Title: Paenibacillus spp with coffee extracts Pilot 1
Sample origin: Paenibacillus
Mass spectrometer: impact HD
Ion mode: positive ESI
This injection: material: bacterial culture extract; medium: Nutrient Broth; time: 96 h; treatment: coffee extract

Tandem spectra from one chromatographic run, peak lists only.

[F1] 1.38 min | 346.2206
strong (>30%): 86.0570
medium (5-30%): 129.0699 143.0880 110.0362 199.1568 120.0462 72.0386 84.0407 70.0219 197.1038 175.0892 159.0628 136.0447 87.0602
weak (<5%): 215.1170 233.1292

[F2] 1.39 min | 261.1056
strong (>30%): 107.0134 136.0446 154.0451 120.0474
medium (5-30%): 155.0522 113.0363 70.0224 98.0227 119.0153 91.0156 98.9385 261.1053 108.0174 170.0421 188.0813 147.0149 153.0373 72.0383 110.0359 137.0467 84.0409
weak (<5%): 129.0703 116.9517 114.0205 103.0179

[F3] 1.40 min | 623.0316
strong (>30%): 540.0034 623.0317 477.9848 558.0153
medium (5-30%): 475.9880 393.9616 455.9806 415.9649 413.9690 331.9418 351.9503 541.0080 457.9781 289.9290 286.1233 269.9203 163.0113 353.9452
weak (<5%): 290.9124 189.0635 155.0525 287.9318 333.9372 373.9542 329.9456

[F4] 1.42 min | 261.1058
strong (>30%): 107.0137 136.0445 154.0449 120.0473
medium (5-30%): 155.0532 119.0156 91.0157 113.0363 70.0225 98.0230 98.9382 147.0139 72.0383 261.1063 108.0166 170.0415 188.0824 84.0408 116.9518 137.0454 110.0351 153.0366
weak (<5%): 103.0186

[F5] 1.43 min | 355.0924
strong (>30%): 163.0115
medium (5-30%): 135.0126 144.9982 98.9382 116.9998 164.0147 331.1056 127.0544
weak (<5%): 155.0531 116.9520 86.0568 110.0360

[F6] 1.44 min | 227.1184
strong (>30%): 170.0423 227.1180 86.0571 86.0206 136.0806 199.1206 114.0202
medium (5-30%): 153.1103 110.0359 84.0411 70.0232 125.0380 114.0566 169.0326 120.0471 171.0468 154.0937 181.1082 68.0067 158.0667 210.0902 129.0706 124.0801 153.0346 126.0099 143.0464 156.0504 130.0330
weak (<5%): 91.0166 142.0398 152.0299 135.0133 108.0109 200.1261 157.9998 98.0221

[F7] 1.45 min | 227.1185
strong (>30%): 170.0417 227.1187 86.0568 114.0200 136.0811 86.0205 199.1203
medium (5-30%): 153.1095 84.0410 114.0567 68.0062 110.0357 70.0225 120.0469 158.0683 171.0447 125.0383 143.0484 169.0358 158.0028 181.1087 103.0192 126.0098 153.0374
weak (<5%): 98.0098 154.0927 210.0888

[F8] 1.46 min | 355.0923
strong (>30%): 163.0114
medium (5-30%): 135.0125 144.9986 98.9384 164.0151 116.9996 127.0538
weak (<5%): 331.1041 155.0535 116.9516

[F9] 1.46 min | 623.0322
strong (>30%): 540.0034 623.0312 477.9845 558.0151
medium (5-30%): 475.9885 455.9813 393.9625 415.9645 413.9686 331.9419 541.0067 351.9488 289.9279 286.1244 457.9804 163.0110
weak (<5%): 353.9450 269.9206 478.9800 189.0619 290.9127 291.9236

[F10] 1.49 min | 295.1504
strong (>30%): 136.0318
medium (5-30%): 91.0159 119.0146 98.9383 137.0348
weak (<5%): 110.0357 84.0409

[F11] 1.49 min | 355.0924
strong (>30%): 163.0114
medium (5-30%): 135.0129 144.9984 164.0148 98.9384 116.9993
weak (<5%): 127.0542 70.0224 155.0526 331.1055

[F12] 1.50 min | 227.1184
strong (>30%): 170.0418 86.0205 86.0570 227.1178 114.0202 136.0813 199.1197
medium (5-30%): 153.1090 68.0058 125.0375 114.0571 70.0221 181.1093 84.0408 110.0367 169.0330 153.0374 124.0792 210.0892 181.0718 113.0359 154.0941 143.0481 126.0110 153.0736 98.0096 120.0462 171.0462 69.0270
weak (<5%): 96.0064 84.0052 158.0684 113.0001 128.0756 163.0105 209.1056

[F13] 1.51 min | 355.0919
strong (>30%): 163.0114
medium (5-30%): 135.0129 144.9987 164.0147 116.9994 98.9382
weak (<5%): 127.0541 155.0532

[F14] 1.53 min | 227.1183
strong (>30%): 170.0423 86.0205 227.1183 136.0812 86.0567 114.0209 125.0380
medium (5-30%): 153.1097 199.1207 68.0059 114.0570 181.0728 70.0218 181.1079 84.0410 110.0362 153.0751 124.0783 143.0493 171.0473 113.0362 84.0049 154.0932 120.0471 182.0912 153.0364 163.0961 126.0110 163.0111 98.0102
weak (<5%): 169.0339 96.0078 210.0903

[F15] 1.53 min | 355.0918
strong (>30%): 163.0113
medium (5-30%): 135.0128 144.9985 164.0150 116.9997
weak (<5%): 98.9377

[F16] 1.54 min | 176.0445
strong (>30%): 108.0087
medium (5-30%): 176.0450 133.0206 134.0281 120.0474 146.0307 148.0459 80.9927 109.0147 147.0372 126.0227 130.0323 80.0085 132.0490 118.0312
weak (<5%): 98.9383

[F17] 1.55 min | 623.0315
strong (>30%): 540.0037 623.0313 477.9842 558.0142
medium (5-30%): 393.9622 475.9884 455.9814 415.9643 413.9683 331.9426 351.9486 541.0059 163.0123 289.9272 286.1245 457.9767 269.9198
weak (<5%): 287.9328 290.9117 353.9440 189.0622 373.9526 329.9452 456.2021

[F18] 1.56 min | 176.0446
strong (>30%): 108.0087 133.0204
medium (5-30%): 176.0442 120.0477 134.0286 146.0311 148.0458 109.0137 80.9927 147.0374 80.0088 126.0221 130.0326 132.0488

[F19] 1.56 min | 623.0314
strong (>30%): 540.0033 623.0315 477.9848 558.0150
medium (5-30%): 475.9894 393.9619 455.9816 415.9641 413.9694 331.9413 541.0043 351.9489 289.9275 163.0108 457.9767 286.1243 353.9459
weak (<5%): 373.9546 287.9312 333.9390 311.9340 189.0618 329.9453

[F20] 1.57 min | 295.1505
strong (>30%): 136.0412
medium (5-30%): 119.0148 91.0158 129.0708 110.0362 120.0469 84.0412 98.9386 137.0469 70.0215 86.0565
weak (<5%): 116.9518 231.0952

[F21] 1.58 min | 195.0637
strong (>30%): 138.0353
medium (5-30%): 110.0361 195.0636 123.0095 83.0204 154.0449 109.0043
weak (<5%): 139.0381

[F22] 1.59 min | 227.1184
strong (>30%): 227.1184 86.0205 170.0416 136.0810 114.0205 199.1204 114.0567
medium (5-30%): 125.0381 86.0570 153.1103 68.0063 181.0712 143.0512 154.0945 181.1074 72.0022 182.0922 153.0740 171.0464 80.0092 124.0802 169.0333
weak (<5%): 210.0912 84.0040 153.0365 126.0205 70.0228 225.1021 141.0355 96.0059 84.0409 113.0369 94.0273 98.0098 158.0039 183.1239

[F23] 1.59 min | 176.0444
strong (>30%): 108.0086 133.0205
medium (5-30%): 120.0473 176.0444 134.0285 148.0462 146.0303 147.0376 126.0227 130.0327 132.0485 80.9929 109.0140 80.0090 98.9386

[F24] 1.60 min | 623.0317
strong (>30%): 540.0029 623.0308 477.9844 558.0151
medium (5-30%): 393.9624 455.9820 475.9882 413.9690 415.9643 331.9413 351.9485 541.0045 289.9273 457.9788 163.0117 286.1245 291.9240 287.9320
weak (<5%): 353.9441 373.9550 269.9193 125.9590 478.9838 329.9466

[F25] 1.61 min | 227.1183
strong (>30%): 227.1181 86.0205 170.0419 136.0810 114.0206 199.1206 114.0568
medium (5-30%): 153.1095 125.0378 86.0571 68.0063 143.0512 154.0944 72.0019 181.0714 181.1076 124.0797 182.0911 169.0338 210.0913 80.0083
weak (<5%): 126.0214 153.0731 84.0410 94.0268 225.1020 70.0222 84.0045 96.0065 137.0852 183.1253

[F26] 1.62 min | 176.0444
strong (>30%): 108.0089 133.0204 176.0440
medium (5-30%): 134.0289 120.0472 146.0310 148.0468 130.0328 147.0385 126.0224 132.0486 109.0130 98.9383 80.0083
weak (<5%): 174.0640 107.0357

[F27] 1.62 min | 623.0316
strong (>30%): 540.0027 623.0315 477.9847 558.0148
medium (5-30%): 475.9896 393.9615 455.9825 413.9687 415.9642 331.9413 541.0063 351.9491 163.0116 286.1243 289.9285 457.9783 456.2023
weak (<5%): 287.9326 269.9195 125.9587 290.9117 353.9446 329.9472 291.9236 395.9593 333.9371 189.0637 373.9539 155.0530 274.9161

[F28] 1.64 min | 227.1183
strong (>30%): 227.1180 86.0206 170.0419 136.0811 114.0569 114.0205 199.1210
medium (5-30%): 68.0061 86.0569 153.1095 125.0385 143.0504 154.0937 72.0022 181.0719 126.0210 181.1078 80.0089 182.0919 124.0801 169.0337 210.0901
weak (<5%): 153.0738 128.0741 171.0468 153.0373 141.0355 137.0839 183.1232 84.0048 94.0279

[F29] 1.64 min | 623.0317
strong (>30%): 540.0038 623.0319 477.9854
medium (5-30%): 558.0143 393.9613 475.9888 455.9819 413.9690 331.9414 415.9638 541.0059 289.9280 351.9492 457.9782 286.1237 163.0119 373.9553
weak (<5%): 353.9455 287.9330 290.9123 269.9207

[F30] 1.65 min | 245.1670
strong (>30%): 86.0568
medium (5-30%): 120.0478 214.0634 181.0710 84.0048 110.0350 84.0412 229.0888 70.0222 154.0448 130.0340 129.0704 186.0645 69.0268 170.0305 160.0482 156.0483 91.0151 215.0676 132.0712 174.0683 243.0944
weak (<5%): 103.0184 125.0396 230.0918 146.0326 136.0443 87.0618 173.0527 175.0925

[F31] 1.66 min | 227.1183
strong (>30%): 227.1183 86.0207 136.0810 170.0422 114.0205 199.1207 114.0568
medium (5-30%): 153.1096 125.0380 68.0059 86.0565 143.0511 72.0026 154.0940 181.0717 181.1078 124.0793 182.0931 210.0900 126.0216 153.0742 169.0340
weak (<5%): 94.0276 80.0092 183.1226 84.0042 171.0451 141.0347 171.1215 128.0745 70.0212

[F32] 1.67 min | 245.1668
strong (>30%): 86.0570
medium (5-30%): 120.0475 214.0638 84.0400 110.0365 181.0711 69.0267 84.0040 129.0705 229.0868 130.0337 70.0228 125.0380 154.0452
weak (<5%): 87.0609

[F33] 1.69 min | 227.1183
strong (>30%): 227.1183 86.0207 170.0420 136.0809 114.0204 114.0567 199.1203
medium (5-30%): 125.0383 86.0568 68.0062 153.1100 181.0715 72.0025 143.0520 154.0947 181.1082 124.0782 210.0898 80.0090 182.0923 126.0208 153.0742 183.1244 70.0217 169.0335
weak (<5%): 141.0350 87.0243 137.0817 128.0748

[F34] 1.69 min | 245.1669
strong (>30%): 86.0572
medium (5-30%): 214.0646 120.0472 181.0721 69.0260 229.0904 84.0412 110.0365 84.0057 70.0223 125.0379 87.0594 186.0671 130.0311
weak (<5%): 154.0465

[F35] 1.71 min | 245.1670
strong (>30%): 86.0571
medium (5-30%): 120.0477 84.0410 214.0640 181.0713 69.0267 154.0451 87.0594 110.0359 130.0343 229.0889 84.0045 70.0224 125.0383 186.0675 215.0668
weak (<5%): 158.0660

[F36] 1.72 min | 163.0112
strong (>30%): 89.0001
medium (5-30%): 116.9999 135.0128 148.0506 120.0464 120.0128 103.0180 134.0273 96.0064 133.0199 145.0463 76.9979 107.0355 106.0297 104.0147 107.0129 118.0314 148.0075
weak (<5%): 138.9860 105.0194 130.0175 136.0164 146.0346 146.0555

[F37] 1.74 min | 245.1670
strong (>30%): 86.0569
medium (5-30%): 181.0724 84.0410 120.0469 84.0046 186.0667 69.0278 214.0629 125.0376 130.0335 70.0227 154.0438 87.0605 110.0369 195.0610 172.0856
weak (<5%): 91.0163 229.0829 129.0698

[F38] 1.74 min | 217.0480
strong (>30%): 98.9383 116.9522
medium (5-30%): 150.9409 132.9268 84.0401 134.9664 120.0463 152.9769 103.0167 160.0434 187.0986 146.0340 130.0548 159.0641 172.0485 72.8941 130.0348 91.0163 200.0429 160.0831
weak (<5%): 162.0633 174.0639 110.0381 170.0673 116.0244 173.0553 215.0950 155.9455 175.0906 158.0698

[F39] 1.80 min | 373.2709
strong (>30%): 129.0701 84.0406 86.0572
medium (5-30%): 195.0635 197.1410 147.0147 148.0182 110.0353 120.0473 152.1139 224.1541 173.0656 175.0916 242.1676 70.0217 138.0345 214.1675 130.0721 98.9382 72.0387 225.1407 373.2711 85.0450 156.0490
weak (<5%): 155.0541 245.1663 227.1190 196.0675 127.0534 141.0722 116.0371 136.0432 101.0698 112.0520 173.1032

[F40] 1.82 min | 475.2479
strong (>30%): 249.1021
medium (5-30%): 129.0700 250.1054 227.1183 86.0569 195.0634 110.0357 156.0476 120.0467 136.0447 70.0222
weak (<5%): 84.0411 175.0919 267.1146 155.0540 301.0918
